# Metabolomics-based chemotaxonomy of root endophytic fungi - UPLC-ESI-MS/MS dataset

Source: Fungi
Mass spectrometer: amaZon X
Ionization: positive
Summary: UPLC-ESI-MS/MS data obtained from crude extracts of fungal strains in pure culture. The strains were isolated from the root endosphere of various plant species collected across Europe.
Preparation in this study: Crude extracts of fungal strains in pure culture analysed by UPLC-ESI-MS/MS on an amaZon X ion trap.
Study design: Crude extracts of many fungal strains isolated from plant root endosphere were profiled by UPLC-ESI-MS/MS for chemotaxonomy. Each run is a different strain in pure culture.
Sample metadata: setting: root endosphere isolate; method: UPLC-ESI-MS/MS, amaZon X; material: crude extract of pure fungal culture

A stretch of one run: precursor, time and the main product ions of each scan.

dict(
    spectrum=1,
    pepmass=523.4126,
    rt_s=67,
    productMz=[150.866,225.083,270.145,281.925,297.053,299.108,493.583,495.084],
    y=[21.0,12.8,9.1,2.0,8.2,100.0,10.6,31.2]
)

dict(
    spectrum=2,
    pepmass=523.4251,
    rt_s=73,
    productMz=[207.116,242.020,266.053,268.990,270.302,271.114,282.084,299.096,334.897,392.179,477.135,479.053,504.177],
    y=[41.0,8.6,21.2,17.3,8.1,8.4,8.8,100.0,16.4,35.4,2.3,40.9,10.0]
)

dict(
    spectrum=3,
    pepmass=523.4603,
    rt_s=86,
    productMz=[164.804,223.052,240.142,242.169,280.115,299.065,300.176,503.209],
    y=[25.4,8.8,3.7,22.1,14.6,100.0,7.7,14.3]
)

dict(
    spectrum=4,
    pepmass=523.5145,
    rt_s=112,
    productMz=[165.990,225.236,268.018,282.959,286.738,300.053,309.159,399.048],
    y=[9.8,100.0,4.0,51.4,16.3,54.4,49.2,5.4]
)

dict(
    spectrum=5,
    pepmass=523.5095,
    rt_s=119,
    productMz=[242.116,281.303,284.199,298.865,325.241,462.991,474.866,493.397,503.836],
    y=[100.0,35.9,5.3,20.4,24.4,25.8,68.0,55.7,30.6]
)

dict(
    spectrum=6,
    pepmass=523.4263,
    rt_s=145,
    productMz=[207.022,283.084,299.166,300.110,339.991,415.022,438.830,448.397,503.865,504.038,504.365,505.330],
    y=[29.2,27.4,100.0,4.9,46.3,22.7,3.2,26.1,6.4,4.7,43.2,4.8]
)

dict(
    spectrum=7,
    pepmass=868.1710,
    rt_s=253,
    productMz=[396.068,705.395,721.304,722.382,723.367,850.458,851.438,851.682,852.470,866.406],
    y=[2.1,2.7,2.1,10.2,2.2,100.0,50.6,2.2,15.4,20.2]
)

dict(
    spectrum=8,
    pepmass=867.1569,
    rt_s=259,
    productMz=[396.140,397.207,412.210,704.269,705.379,706.417,720.323,721.382,722.398,794.151,829.794,848.330,850.431,851.457],
    y=[28.6,33.0,13.5,31.3,47.4,24.5,100.0,69.9,41.9,14.4,12.9,18.1,38.1,22.7]
)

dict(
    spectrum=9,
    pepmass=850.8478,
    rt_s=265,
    productMz=[378.035,379.178,396.100,397.085,397.300,398.205,559.179,607.992,704.358,705.380,706.324,774.908,812.678,818.072],
    y=[5.7,3.1,24.0,17.7,3.4,3.1,3.2,3.2,100.0,60.1,17.1,3.8,3.5,3.9]
)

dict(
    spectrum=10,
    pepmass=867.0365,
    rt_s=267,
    productMz=[396.123,412.130,413.253,414.129,415.214,704.323,720.389,721.369,722.353,722.524,723.379,850.465,851.457,865.436],
    y=[4.4,23.1,6.4,21.5,5.5,3.7,61.4,31.9,100.0,12.3,46.1,92.4,35.3,5.7]
)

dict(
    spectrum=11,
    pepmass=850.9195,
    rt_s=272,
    productMz=[396.156,519.334,529.124,530.983,668.586,670.991,690.278,704.342,705.314,706.346,707.459,771.773,786.836,791.899],
    y=[22.5,12.0,22.6,10.6,13.2,11.4,13.7,100.0,44.4,43.5,11.3,10.3,10.9,11.2]
)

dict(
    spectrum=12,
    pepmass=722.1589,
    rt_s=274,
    productMz=[380.104,398.084,400.927,412.088,413.051,414.101,415.077,574.208,576.237,577.243,703.038,704.269,705.327,720.343],
    y=[3.9,5.1,4.2,4.9,4.1,30.0,9.1,12.1,100.0,21.8,4.8,8.1,4.2,76.8]
)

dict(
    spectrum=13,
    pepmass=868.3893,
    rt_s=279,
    productMz=[378.140,379.138,396.143,414.159,415.080,720.426,721.276,722.359,723.377,724.337,850.444,851.508,852.498,866.428],
    y=[69.2,16.1,14.1,27.1,9.8,6.2,5.4,100.0,83.0,33.2,58.8,24.1,8.2,63.1]
)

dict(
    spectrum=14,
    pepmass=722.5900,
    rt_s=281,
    productMz=[378.116,379.120,396.040,398.163,402.846,403.870,414.174,576.296,577.291,578.305,669.862,704.367,705.308,705.502],
    y=[100.0,20.5,12.0,15.1,16.8,23.4,30.2,56.1,22.6,26.7,12.5,93.9,26.3,13.9]
)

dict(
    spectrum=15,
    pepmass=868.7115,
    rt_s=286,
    productMz=[380.159,381.133,396.103,416.075,561.348,706.387,721.362,722.351,723.316,724.356,725.326,786.741,850.463,851.391],
    y=[45.9,19.9,15.6,21.6,14.8,19.8,21.8,100.0,68.5,75.3,39.6,16.7,66.2,55.8]
)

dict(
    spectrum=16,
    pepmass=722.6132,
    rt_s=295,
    productMz=[378.026,380.112,381.094,398.112,399.144,404.744,560.283,561.278,562.232,704.343,704.516,704.775,705.358,706.357],
    y=[2.7,6.8,2.5,40.2,11.7,3.4,100.0,44.1,6.6,34.5,4.4,2.4,18.6,8.2]
)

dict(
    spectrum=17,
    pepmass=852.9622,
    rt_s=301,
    productMz=[380.046,398.162,399.117,399.279,560.368,706.397,706.684,707.390,708.404,709.390],
    y=[2.5,32.3,3.2,2.4,2.8,100.0,2.6,63.4,22.4,9.0]
)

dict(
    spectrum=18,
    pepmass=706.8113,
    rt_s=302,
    productMz=[366.194,380.144,398.138,399.155,510.334,559.364,560.288,561.292,562.252,563.349],
    y=[5.8,8.2,45.7,13.4,2.1,2.9,100.0,37.0,10.1,4.2]
)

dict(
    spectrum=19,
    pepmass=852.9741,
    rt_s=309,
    productMz=[366.219,380.139,398.177,399.198,400.157,705.400,706.424,707.401,708.404,709.550,850.578,851.457],
    y=[2.1,6.5,23.4,12.6,3.6,2.2,100.0,85.8,21.3,4.1,8.3,4.7]
)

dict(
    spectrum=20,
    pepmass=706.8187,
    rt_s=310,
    productMz=[366.146,380.132,381.133,398.133,399.145,560.286,561.245,562.276,704.443],
    y=[3.1,7.7,2.9,41.0,13.5,100.0,38.6,7.2,4.8]
)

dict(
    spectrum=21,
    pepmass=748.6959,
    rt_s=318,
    productMz=[380.074,398.112,426.090,427.103,560.281,561.259,562.250,588.280,589.237,590.308,602.273,688.393,689.356,690.314],
    y=[8.1,50.9,16.4,8.2,100.0,35.4,10.0,94.4,39.1,7.4,17.5,81.2,23.9,9.3]
)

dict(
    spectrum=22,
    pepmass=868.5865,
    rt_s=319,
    productMz=[398.131,445.864,706.373,707.293,720.411,721.388,722.336,723.370,866.524,868.576],
    y=[3.4,13.9,4.5,3.1,2.3,6.3,4.3,3.7,100.0,2.8]
)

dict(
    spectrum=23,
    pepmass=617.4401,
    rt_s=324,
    productMz=[546.949,547.982,548.941,574.945,575.948,576.892,599.051,600.113],
    y=[33.9,18.8,2.8,100.0,27.8,3.6,2.6,2.7]
)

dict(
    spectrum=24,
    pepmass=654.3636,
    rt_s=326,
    productMz=[379.897,471.897,556.053,591.992,617.875,618.872,619.922,635.001,635.877,636.142,636.912,637.554,637.889,638.385],
    y=[2.1,3.8,3.4,2.9,26.4,22.5,3.8,8.7,100.0,6.3,35.4,2.6,21.4,2.3]
)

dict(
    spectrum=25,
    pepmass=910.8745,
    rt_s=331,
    productMz=[380.146,398.184,399.158,603.412,658.974,748.473,749.441,750.457,764.431,765.404,766.477,850.494,851.514,852.468],
    y=[6.3,34.9,23.2,6.2,9.3,93.5,87.7,23.0,100.0,76.9,19.1,39.2,37.4,19.2]
)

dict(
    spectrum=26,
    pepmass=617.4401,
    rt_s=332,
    productMz=[444.950,484.960,512.866,518.148,546.887,547.993,548.935,574.982,575.932,584.843,591.147,598.937,599.237,601.024],
    y=[12.2,13.8,12.7,11.2,24.1,22.7,26.2,100.0,40.5,17.0,16.0,24.1,23.0,25.7]
)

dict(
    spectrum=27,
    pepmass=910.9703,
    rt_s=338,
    productMz=[398.104,500.836,506.055,748.390,749.385,764.395,764.563,765.362,766.383,826.805,834.210,850.393,874.090,909.458],
    y=[17.6,16.4,26.7,100.0,39.2,53.1,19.0,24.5,32.4,15.5,18.8,18.5,17.6,25.0]
)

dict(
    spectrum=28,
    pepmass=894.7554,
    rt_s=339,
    productMz=[471.055,643.973,655.241,722.959,748.386,749.319,753.154,765.407,777.084,806.864,834.406,855.063,862.073,876.032],
    y=[23.0,25.6,30.8,21.5,100.0,56.5,25.7,25.9,21.4,21.7,33.3,34.7,27.9,23.1]
)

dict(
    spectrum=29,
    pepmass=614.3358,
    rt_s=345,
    productMz=[526.886,542.000,542.974,555.136,557.018,570.001,571.078,571.980,572.943,573.120,574.041,584.031,594.990,598.029],
    y=[4.6,4.3,10.1,6.3,7.6,7.1,11.1,100.0,20.5,5.2,11.2,11.8,7.8,13.5]
)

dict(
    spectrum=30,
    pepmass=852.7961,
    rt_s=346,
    productMz=[380.112,381.272,398.101,399.178,706.332,706.624,707.412,708.187,709.344,790.397,815.237,823.047,834.292,836.080],
    y=[7.4,7.8,48.6,16.7,100.0,15.1,89.7,7.6,6.5,6.2,6.3,6.7,15.6,8.2]
)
